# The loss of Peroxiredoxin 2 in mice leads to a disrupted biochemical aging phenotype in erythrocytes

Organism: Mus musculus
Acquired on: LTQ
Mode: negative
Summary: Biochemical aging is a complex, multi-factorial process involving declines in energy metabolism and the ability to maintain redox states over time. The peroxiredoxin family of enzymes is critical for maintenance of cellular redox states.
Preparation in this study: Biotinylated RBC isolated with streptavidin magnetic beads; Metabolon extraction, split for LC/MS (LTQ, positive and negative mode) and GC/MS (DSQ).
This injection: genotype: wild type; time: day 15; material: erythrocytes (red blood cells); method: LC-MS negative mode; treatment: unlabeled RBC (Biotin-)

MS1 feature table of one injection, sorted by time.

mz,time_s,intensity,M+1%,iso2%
882.6,43,1.4e4,-,-
716.4,43,1.3e4,-,-
622.2,43,1.3e4,-,-
721.1,43,1.3e4,-,-
133.2,43,1.2e4,-,-
852.7,43,1.2e4,-,-
754.7,43,1.2e4,-,-
742.6,43,1.2e4,-,-
647.4,43,1.2e4,-,-
765.8,43,1.1e4,-,-
875.1,43,1.1e4,-,-
455.9,43,1.1e4,-,-
536.8,43,1.1e4,-,-
226.0,43,1.0e4,-,-
174.2,43,1.0e4,-,-
730.7,43,1.0e4,-,-
148.2,43,9.6e3,-,-
768.1,43,9.2e3,-,-
317.7,43,8.6e3,-,-
225.3,43,8.0e3,-,-
653.5,44,1.5e4,-,-
612.9,44,1.5e4,-,-
724.5,44,1.3e4,-,-
841.9,44,1.2e4,-,-
320.8,44,1.2e4,-,-
367.8,44,1.1e4,-,-
406.8,44,1.0e4,-,-
661.8,44,1.0e4,-,-
767.1,44,1.0e4,-,-
562.9,44,8.9e3,-,-
262.1,44,1.2e4,-,-
598.7,44,1.0e4,-,-
444.7,44,9.4e3,-,-
543.5,44,9.0e3,-,-
352.7,44,6.4e3,-,-
412.8,45,9.0e3,-,-
169.2,45,8.2e3,-,-
443.7,45,7.5e3,-,-
427.7,45,1.3e4,-,-
200.9,45,6.6e3,-,-
304.3,45,3.0e3,-,-
249.1,45,1.1e4,-,-
321.1,45,5.7e3,-,-
587.0,45,3.8e3,-,-
403.8,45,2.3e3,-,-
154.2,46,1.4e4,-,-
377.1,46,7.2e3,-,-
341.0,46,6.0e3,-,-
401.0,46,5.8e3,-,-
214.1,46,5.4e3,-,-
238.1,46,3.6e3,-,-
235.0,46,3.2e3,-,-
468.0,46,2.9e3,-,-
239.1,46,2.2e3,-,-
264.2,46,2.0e3,-,-
454.4,46,1.9e3,-,-
220.1,46,9.9e3,-,-
257.1,46,5.9e3,-,-
195.2,46,2.2e3,-,-
193.1,46,2.2e3,-,-
431.1,46,1.5e3,-,-
236.2,46,1.3e3,-,-
207.1,47,6.1e3,-,-
164.1,47,5.4e3,-,-
392.8,47,5.4e3,-,-
192.1,47,4.0e3,-,-
176.1,47,2.5e3,-,-
292.9,47,2.1e3,-,-
557.7,47,1.8e3,-,-
653.9,47,1.7e3,-,-
114.2,47,9.2e3,-,-
305.3,47,5.4e3,-,-
156.2,47,2.6e3,-,-
473.2,47,1.8e3,-,-
501.3,48,5.2e3,-,-
364.0,48,2.6e3,-,-
400.1,48,2.2e3,-,-
140.3,48,2.0e3,-,-
302.4,48,1.6e3,-,-
196.1,48,3.0e3,-,-
363.3,48,2.1e3,-,-
415.0,49,2.9e3,-,-
686.1,49,2.2e3,62,10
412.0,49,1.7e3,-,-
275.9,49,6.8e3,-,-
261.0,49,4.2e3,-,-
264.2,49,2.9e3,-,-
479.1,49,2.6e3,-,-
326.0,49,2.3e3,-,-
351.1,49,1.8e3,-,-
402.0,49,1.7e3,-,-
314.0,49,1.6e3,-,-
244.1,50,5.6e3,-,-
243.1,50,4.9e3,-,-
260.1,50,4.2e3,-,-
311.3,50,3.2e3,-,-
494.9,50,3.1e3,-,-
278.1,50,1.7e3,-,-
456.3,50,1.6e3,-,-
540.5,50,1.6e3,-,-
175.1,50,6.5e3,-,-
285.3,50,1.7e3,-,-
140.1,51,2.2e3,-,-
216.2,52,1.6e3,-,-
194.2,53,1.9e3,-,-
643.1,53,3.9e3,30,19
321.0,53,2.3e3,-,-
252.4,53,1.4e3,-,-
288.0,53,3.7e3,-,-
150.3,54,1.2e4,-,-
543.6,54,2.3e3,-,-
328.3,54,1.9e3,-,-
206.1,55,1.3e3,-,-
536.1,55,1.4e3,45,-
263.2,57,1.2e4,-,-
177.1,57,2.7e3,-,-
204.0,57,2.6e3,-,-
363.9,57,2.6e3,-,-
543.9,57,2.5e3,35,-
347.8,57,2.1e3,29,-
804.2,57,2.1e3,43,-
276.0,57,1.7e3,-,-
401.7,57,1.5e3,-,-
234.9,57,1.5e3,-,-
248.0,57,5.7e3,-,-
201.9,57,5.1e3,-,-
224.1,57,3.1e3,-,-
466.7,57,2.6e3,36,28
296.1,57,2.1e3,-,-
267.2,57,1.6e3,-,-
364.1,58,2.6e3,-,-
144.4,58,3.3e3,-,-
487.1,58,1.3e3,40,-
195.1,60,3.2e3,-,-
326.8,60,1.4e3,-,-
189.0,61,4.2e3,-,-
320.2,61,5.3e3,13,-
434.0,61,3.5e3,-,-
226.3,62,1.3e3,-,-
244.3,62,2.6e3,-,-
200.2,63,3.0e3,-,-
120.3,63,2.9e3,-,-
301.1,63,1.4e3,-,-
224.1,63,3.2e3,-,-
344.5,63,1.5e3,-,-
282.3,64,2.1e3,-,-
344.8,64,1.4e3,-,-
265.1,64,2.1e3,-,-
242.2,64,1.3e3,-,-
330.5,64,1.5e3,-,-
100.3,66,2.3e3,-,-
662.8,66,1.7e3,-,-
363.3,66,1.6e3,-,-
197.0,67,1.3e4,21,-
338.1,67,4.0e3,-,-
212.1,67,3.9e3,-,-
325.1,67,3.7e3,28,-
341.1,67,3.3e3,-,-
251.1,67,1.9e3,-,-
327.1,67,1.3e3,-,-
167.1,67,7.0e3,-,-
196.2,67,3.9e3,-,-
235.0,67,2.3e3,-,-
160.3,67,2.0e3,-,-
333.7,67,1.3e3,-,-
148.2,68,5.9e3,-,-
302.2,68,3.0e3,-,-
423.0,68,1.9e3,-,-
337.3,68,1.8e3,-,-
247.0,68,1.7e3,-,-
226.1,71,1.4e3,-,-
911.1,71,1.3e3,39,-
493.1,72,1.5e3,-,-
293.0,73,1.7e3,-,-
235.1,73,1.6e3,-,-
362.2,73,1.5e3,-,-
180.1,75,3.7e3,-,-
228.5,75,3.4e3,-,-
126.2,75,1.7e3,-,-
244.9,75,2.8e3,-,-
447.2,75,1.6e3,26,-
329.0,75,1.5e3,-,-
566.1,76,2.4e3,18,26
326.2,76,2.3e3,-,-
214.2,76,4.5e3,-,-
236.2,76,2.2e3,-,-
264.1,76,1.5e3,-,-
229.9,77,1.1e4,24,-
355.1,77,1.6e3,30,-
268.1,77,1.5e3,-,-
359.1,77,1.4e3,-,-
533.0,77,1.9e3,29,-
396.9,78,2.8e3,26,28
156.3,78,2.4e3,-,-
330.6,78,1.6e3,-,-
160.1,78,1.6e3,-,-
396.0,78,1.6e3,-,-
396.6,78,2.8e3,25,28
295.3,78,1.5e3,-,-
682.2,79,1.8e3,-,-
